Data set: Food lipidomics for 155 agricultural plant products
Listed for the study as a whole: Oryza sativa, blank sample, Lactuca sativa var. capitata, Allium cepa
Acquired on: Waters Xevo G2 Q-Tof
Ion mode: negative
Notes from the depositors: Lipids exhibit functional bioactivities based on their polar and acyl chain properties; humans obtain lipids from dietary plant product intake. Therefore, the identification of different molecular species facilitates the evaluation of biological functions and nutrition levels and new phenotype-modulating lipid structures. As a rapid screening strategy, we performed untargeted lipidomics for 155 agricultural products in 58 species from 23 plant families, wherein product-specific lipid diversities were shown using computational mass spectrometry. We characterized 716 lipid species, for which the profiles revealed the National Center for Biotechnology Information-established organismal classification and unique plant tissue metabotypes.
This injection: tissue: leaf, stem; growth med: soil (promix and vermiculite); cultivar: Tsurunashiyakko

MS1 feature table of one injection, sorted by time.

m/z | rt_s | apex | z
136.053 | 454 | 2.0e2 | -
1446.970 | 454 | 2.3e2 | 1
697.481 | 454 | 6.3e2 | 1
692.440 | 454 | 6.0e2 | -
144.879 | 454 | 4.0e2 | -
324.712 | 454 | 3.0e2 | -
734.470 | 454 | 2.0e2 | -
219.847 | 455 | 3.1e2 | -
257.822 | 455 | 3.0e2 | -
990.797 | 455 | 3.9e2 | -
767.429 | 455 | 2.8e2 | -
789.393 | 455 | 2.2e2 | -
673.473 | 455 | 4.1e2 | -
219.839 | 455 | 3.6e2 | -
169.876 | 455 | 2.2e2 | -
811.377 | 455 | 2.0e2 | -
320.717 | 455 | 3.9e2 | -
869.602 | 455 | 2.5e2 | -
160.844 | 456 | 3.0e2 | -
162.840 | 456 | 2.4e2 | -
789.407 | 456 | 1.9e2 | -
952.513 | 456 | 6.1e2 | -
940.536 | 456 | 4.9e2 | -
840.578 | 456 | 2.3e2 | -
100.934 | 456 | 7.6e2 | -
144.885 | 456 | 4.1e2 | -
976.819 | 457 | 4.7e2 | -
127.051 | 457 | 3.1e2 | -
164.838 | 457 | 2.7e2 | -
124.051 | 457 | 2.5e2 | -
1443.929 | 458 | 4.7e2 | -
322.709 | 458 | 3.7e2 | -
240.872 | 458 | 2.5e2 | -
937.541 | 458 | 7.7e2 | -
975.819 | 458 | 4.4e2 | -
746.601 | 458 | 2.4e2 | -
940.548 | 458 | 2.0e2 | -
673.473 | 458 | 7.0e2 | -
221.847 | 458 | 2.7e2 | -
134.035 | 458 | 2.6e2 | -
868.609 | 459 | 4.1e2 | -
694.466 | 459 | 3.3e2 | -
698.477 | 459 | 3.2e2 | -
769.434 | 459 | 2.5e2 | -
125.037 | 459 | 2.0e2 | -
144.881 | 459 | 5.2e2 | -
699.499 | 459 | 2.9e2 | -
754.428 | 459 | 2.8e2 | -
695.467 | 460 | 6.9e2 | -
746.612 | 460 | 4.5e2 | -
732.445 | 460 | 2.2e2 | -
101.937 | 460 | 2.3e2 | -
188.856 | 460 | 2.2e2 | -
969.772 | 460 | 2.2e2 | -
791.420 | 460 | 2.2e2 | -
130.043 | 461 | 2.1e2 | -
769.419 | 461 | 2.0e2 | -
159.973 | 461 | 4.4e2 | -
219.847 | 461 | 3.8e2 | -
144.883 | 461 | 3.7e2 | -
692.438 | 461 | 3.4e2 | -
124.051 | 462 | 3.8e2 | -
187.944 | 462 | 2.7e2 | -
219.841 | 462 | 2.0e2 | -
937.547 | 462 | 4.4e2 | -
136.054 | 462 | 2.6e2 | -
485.284 | 462 | 2.4e2 | -
110.028 | 462 | 2.1e2 | -
695.458 | 462 | 7.0e2 | -
697.476 | 462 | 5.7e2 | -
106.042 | 462 | 2.0e2 | -
800.542 | 462 | 2.0e2 | -
938.538 | 462 | 3.2e2 | -
767.419 | 463 | 3.1e2 | -
123.060 | 463 | 2.5e2 | -
199.803 | 463 | 3.5e2 | -
562.560 | 463 | 6.4e2 | -
144.880 | 463 | 4.6e2 | -
169.877 | 463 | 3.3e2 | -
127.052 | 463 | 2.6e2 | -
951.510 | 464 | 5.7e2 | 1
320.717 | 464 | 5.1e2 | -
868.619 | 464 | 2.1e2 | -
158.978 | 464 | 5.9e2 | -
694.464 | 464 | 3.4e2 | -
101.930 | 465 | 3.3e2 | -
106.041 | 465 | 2.5e2 | -
195.813 | 465 | 6.3e2 | -
563.565 | 465 | 2.1e2 | -
100.934 | 465 | 6.4e2 | -
789.408 | 465 | 4.8e2 | -
673.485 | 465 | 3.5e2 | -
322.706 | 466 | 5.0e2 | -
199.808 | 466 | 4.2e2 | -
221.846 | 466 | 3.5e2 | -
672.467 | 466 | 6.7e2 | -
187.942 | 466 | 5.3e2 | -
868.601 | 466 | 2.3e2 | -
695.471 | 466 | 6.7e2 | -
320.720 | 467 | 3.4e2 | -
139.009 | 467 | 2.3e2 | -
938.530 | 467 | 4.0e2 | -
975.820 | 468 | 3.0e2 | -
320.715 | 468 | 3.4e2 | -
673.481 | 469 | 2.4e2 | -
811.370 | 469 | 2.1e2 | -
840.580 | 470 | 2.3e2 | -
130.041 | 470 | 2.1e2 | -
195.814 | 470 | 7.7e2 | -
127.049 | 470 | 3.1e2 | -
937.536 | 471 | 7.0e2 | -
791.394 | 471 | 4.7e2 | -
697.486 | 471 | 3.8e2 | -
696.463 | 471 | 2.5e2 | -
219.848 | 471 | 4.0e2 | -
694.448 | 471 | 3.9e2 | -
162.839 | 471 | 3.7e2 | -
754.430 | 471 | 2.6e2 | -
148.054 | 471 | 2.0e2 | -
789.405 | 472 | 2.3e2 | -
939.550 | 473 | 3.4e2 | -
142.886 | 473 | 2.9e2 | -
732.439 | 474 | 4.4e2 | -
106.041 | 474 | 2.4e2 | -
324.711 | 474 | 2.1e2 | -
699.499 | 474 | 2.0e2 | -
158.975 | 474 | 4.8e2 | -
789.393 | 474 | 2.7e2 | -
320.720 | 475 | 2.8e2 | -
696.469 | 475 | 2.5e2 | -
160.845 | 475 | 2.4e2 | -
322.719 | 475 | 2.6e2 | -
673.472 | 475 | 2.0e2 | -
767.416 | 476 | 2.2e2 | -
691.433 | 476 | 7.5e2 | -
158.977 | 476 | 6.6e2 | -
694.456 | 476 | 3.9e2 | -
142.879 | 476 | 3.6e2 | -
127.053 | 476 | 3.3e2 | -
130.043 | 476 | 1.9e2 | -
142.884 | 476 | 2.5e2 | -
430.619 | 476 | 2.3e2 | -
802.554 | 477 | 2.0e2 | -
971.783 | 477 | 6.5e2 | -
695.472 | 477 | 5.6e2 | -
937.531 | 477 | 3.9e2 | -
939.535 | 477 | 3.5e2 | -
129.021 | 477 | 2.1e2 | -
789.398 | 477 | 2.5e2 | -
322.712 | 478 | 3.5e2 | -
691.441 | 478 | 5.5e2 | -
938.545 | 478 | 5.2e2 | -
106.040 | 478 | 2.3e2 | -
197.808 | 478 | 7.8e2 | -
224.900 | 478 | 2.9e2 | -
695.449 | 478 | 3.6e2 | 1
972.805 | 478 | 3.2e2 | -
100.934 | 479 | 7.7e2 | -
320.713 | 479 | 5.8e2 | -
749.615 | 479 | 3.6e2 | -
699.499 | 479 | 3.9e2 | -
136.050 | 479 | 2.9e2 | -
257.816 | 479 | 2.1e2 | -
938.526 | 480 | 5.2e2 | -
144.881 | 480 | 5.9e2 | -
868.607 | 481 | 2.3e2 | -
840.583 | 481 | 2.1e2 | -
221.844 | 481 | 3.4e2 | -
800.547 | 481 | 2.6e2 | -
727.404 | 481 | 3.8e2 | -
693.453 | 482 | 7.1e2 | -
767.420 | 482 | 2.1e2 | -
696.466 | 482 | 2.0e2 | -
938.545 | 482 | 2.4e2 | -
939.530 | 482 | 2.1e2 | -
697.472 | 482 | 6.0e2 | -
748.629 | 482 | 3.4e2 | -
144.885 | 482 | 3.4e2 | -
123.056 | 482 | 2.8e2 | -
673.474 | 482 | 4.6e2 | -
692.440 | 483 | 4.5e2 | -
137.008 | 483 | 2.4e2 | -
324.715 | 483 | 3.4e2 | -
485.295 | 483 | 3.0e2 | -
150.068 | 483 | 2.2e2 | -
938.534 | 484 | 5.4e2 | -
672.475 | 484 | 5.0e2 | -
127.055 | 484 | 2.9e2 | -
749.628 | 484 | 2.5e2 | -
952.515 | 484 | 2.1e2 | -
868.620 | 484 | 2.0e2 | -
695.461 | 484 | 5.8e2 | -
698.474 | 484 | 2.1e2 | -
322.717 | 484 | 4.4e2 | -
121.040 | 484 | 3.2e2 | -
767.419 | 485 | 3.5e2 | -
257.816 | 485 | 3.5e2 | -
896.639 | 485 | 2.1e2 | -
939.524 | 485 | 4.4e2 | -
841.581 | 485 | 3.1e2 | -
937.521 | 486 | 5.0e2 | -
697.484 | 486 | 3.9e2 | -
187.940 | 486 | 2.8e2 | -
695.473 | 487 | 4.3e2 | -
767.423 | 487 | 2.3e2 | -
195.812 | 487 | 5.8e2 | -
110.040 | 487 | 2.2e2 | -
142.883 | 487 | 5.1e2 | -
692.434 | 487 | 3.5e2 | -
754.436 | 487 | 3.3e2 | -
320.720 | 488 | 7.9e2 | -
732.442 | 488 | 2.7e2 | -
693.443 | 488 | 7.1e2 | 1
146.963 | 488 | 2.0e2 | -
670.464 | 488 | 6.9e2 | -
802.554 | 488 | 4.4e2 | -
157.931 | 488 | 2.2e2 | -
1004.846 | 489 | 2.3e2 | -
245.950 | 489 | 2.4e2 | -
124.051 | 489 | 2.1e2 | -
219.847 | 490 | 4.6e2 | -
952.532 | 490 | 2.1e2 | -
694.443 | 490 | 3.2e2 | -
868.617 | 490 | 2.0e2 | -
692.433 | 491 | 4.3e2 | -
142.881 | 491 | 4.1e2 | -
938.527 | 491 | 3.6e2 | -
257.819 | 491 | 1.9e2 | -
694.454 | 491 | 5.2e2 | -
182.841 | 492 | 2.3e2 | -
590.595 | 492 | 5.6e2 | -
221.847 | 492 | 4.7e2 | -
324.716 | 493 | 2.6e2 | -
197.808 | 494 | 7.4e2 | -
124.051 | 494 | 3.3e2 | -
698.471 | 494 | 2.7e2 | -
160.842 | 494 | 3.4e2 | -
673.480 | 494 | 2.5e2 | -
938.542 | 495 | 4.4e2 | -
127.052 | 495 | 3.7e2 | -
195.814 | 495 | 7.2e2 | -
142.884 | 495 | 5.0e2 | -
320.717 | 495 | 3.5e2 | -
590.602 | 495 | 6.5e2 | -
695.478 | 495 | 5.8e2 | -
134.035 | 495 | 2.0e2 | -
937.537 | 495 | 7.1e2 | -
939.533 | 495 | 2.2e2 | -
144.885 | 496 | 2.4e2 | -
240.868 | 496 | 2.1e2 | -
692.444 | 496 | 6.4e2 | -
127.053 | 496 | 3.6e2 | -
282.919 | 496 | 2.1e2 | -
322.717 | 497 | 3.9e2 | -
187.943 | 497 | 3.4e2 | -
199.805 | 497 | 3.3e2 | -
898.669 | 497 | 2.2e2 | -
767.415 | 497 | 3.5e2 | -
219.844 | 497 | 2.7e2 | -
695.465 | 497 | 6.2e2 | -
138.022 | 497 | 2.2e2 | -
324.716 | 498 | 4.1e2 | -
694.453 | 498 | 4.4e2 | -
167.875 | 498 | 2.4e2 | -
939.524 | 498 | 2.2e2 | -
100.933 | 499 | 7.0e2 | -
563.581 | 499 | 5.4e2 | -
320.719 | 499 | 4.9e2 | -
485.293 | 499 | 2.1e2 | -
199.801 | 499 | 2.0e2 | -
938.538 | 499 | 3.3e2 | -
124.051 | 499 | 3.6e2 | -
282.919 | 500 | 2.3e2 | -
791.405 | 500 | 2.0e2 | -
144.883 | 501 | 4.2e2 | -
322.713 | 501 | 3.9e2 | -
195.811 | 501 | 5.9e2 | -
697.492 | 501 | 3.5e2 | -
563.576 | 502 | 3.4e2 | -
952.507 | 502 | 5.3e2 | -
123.057 | 502 | 2.8e2 | -
840.576 | 502 | 5.0e2 | -
158.977 | 502 | 4.9e2 | -
106.040 | 503 | 3.0e2 | -
137.010 | 503 | 2.1e2 | -
755.446 | 503 | 3.1e2 | -
692.432 | 503 | 4.0e2 | -
673.485 | 503 | 3.2e2 | -
125.036 | 503 | 2.0e2 | -
695.455 | 503 | 6.4e2 | -
322.715 | 503 | 3.8e2 | -
148.051 | 503 | 2.5e2 | -
940.541 | 503 | 2.0e2 | -
822.543 | 504 | 4.1e2 | -
124.050 | 504 | 3.5e2 | -
692.443 | 504 | 5.2e2 | -
727.420 | 504 | 2.2e2 | -
694.446 | 505 | 4.4e2 | -
767.413 | 505 | 3.7e2 | -
255.821 | 505 | 2.6e2 | -
324.711 | 505 | 2.1e2 | -
187.942 | 505 | 2.8e2 | -
800.538 | 505 | 2.1e2 | -
951.505 | 505 | 4.8e2 | -
672.480 | 505 | 4.4e2 | -
182.841 | 505 | 2.6e2 | -
999.825 | 505 | 2.4e2 | -
320.720 | 506 | 3.6e2 | -
219.848 | 506 | 3.8e2 | -
896.638 | 506 | 3.4e2 | -
696.473 | 506 | 3.1e2 | -
699.496 | 506 | 2.6e2 | -
809.471 | 506 | 2.3e2 | -
868.606 | 506 | 2.0e2 | -
299.200 | 507 | 2.5e2 | -
939.537 | 507 | 4.6e2 | -
697.484 | 507 | 3.7e2 | -
868.606 | 507 | 2.0e2 | -
197.808 | 507 | 5.7e2 | -
692.433 | 507 | 5.4e2 | -
673.481 | 507 | 5.3e2 | -
199.805 | 507 | 3.7e2 | -
672.459 | 508 | 2.8e2 | -
789.403 | 509 | 4.2e2 | -
138.022 | 509 | 2.2e2 | -
202.938 | 509 | 1.9e2 | -
695.465 | 509 | 7.1e2 | -
123.054 | 509 | 3.3e2 | -
322.717 | 510 | 3.5e2 | -
255.827 | 510 | 2.5e2 | -
124.052 | 510 | 2.1e2 | -
195.813 | 511 | 6.1e2 | -
134.033 | 511 | 2.5e2 | -
691.433 | 511 | 7.8e2 | -
767.418 | 511 | 2.4e2 | -
255.822 | 511 | 2.7e2 | -
106.040 | 511 | 2.5e2 | -
201.958 | 512 | 2.5e2 | -
792.403 | 512 | 2.5e2 | -
142.885 | 512 | 2.4e2 | -
754.438 | 512 | 3.6e2 | -
142.881 | 512 | 3.4e2 | -
146.879 | 512 | 2.3e2 | -
800.539 | 512 | 3.1e2 | -
729.420 | 513 | 2.1e2 | -
219.842 | 513 | 3.7e2 | -
123.056 | 513 | 2.9e2 | -
107.024 | 513 | 2.1e2 | -
120.057 | 513 | 2.7e2 | -
124.059 | 513 | 2.0e2 | -
695.468 | 515 | 5.8e2 | -
195.808 | 515 | 6.2e2 | -
767.424 | 515 | 2.8e2 | -
322.713 | 516 | 3.6e2 | -
226.894 | 516 | 3.3e2 | -
789.424 | 516 | 2.2e2 | -
727.418 | 516 | 2.8e2 | -
695.455 | 516 | 5.5e2 | -
219.848 | 516 | 4.6e2 | -
221.841 | 516 | 3.8e2 | -
937.529 | 517 | 4.9e2 | 1
697.477 | 517 | 4.9e2 | -
320.717 | 517 | 3.2e2 | -
139.008 | 517 | 3.0e2 | -
693.453 | 517 | 8.1e2 | -
318.724 | 517 | 1.9e2 | -
197.808 | 518 | 7.5e2 | -
816.681 | 518 | 7.2e2 | -
672.475 | 518 | 4.6e2 | -
673.478 | 518 | 3.2e2 | -
146.966 | 518 | 1.9e2 | -
187.943 | 518 | 2.5e2 | -
134.037 | 518 | 2.4e2 | -
485.278 | 518 | 2.2e2 | -
144.880 | 518 | 5.5e2 | -
754.460 | 518 | 2.9e2 | -
124.054 | 518 | 2.1e2 | -
430.629 | 518 | 1.9e2 | -
939.541 | 519 | 3.2e2 | -
694.451 | 519 | 4.8e2 | -
673.492 | 519 | 3.1e2 | -
320.721 | 519 | 4.4e2 | -
952.499 | 520 | 3.9e2 | -
219.846 | 520 | 3.5e2 | -
221.845 | 520 | 2.6e2 | -
643.642 | 520 | 3.4e2 | -
767.422 | 520 | 3.5e2 | -
324.714 | 520 | 2.1e2 | -
158.976 | 521 | 6.6e2 | -
182.841 | 522 | 4.8e2 | -
694.455 | 522 | 4.7e2 | -
160.843 | 522 | 2.0e2 | -
231.929 | 522 | 1.9e2 | -
695.470 | 522 | 6.9e2 | -
106.041 | 522 | 3.4e2 | -
216.913 | 522 | 2.2e2 | -
672.468 | 523 | 4.7e2 | -
199.803 | 523 | 4.0e2 | -
951.513 | 523 | 3.5e2 | -
146.963 | 523 | 2.6e2 | -
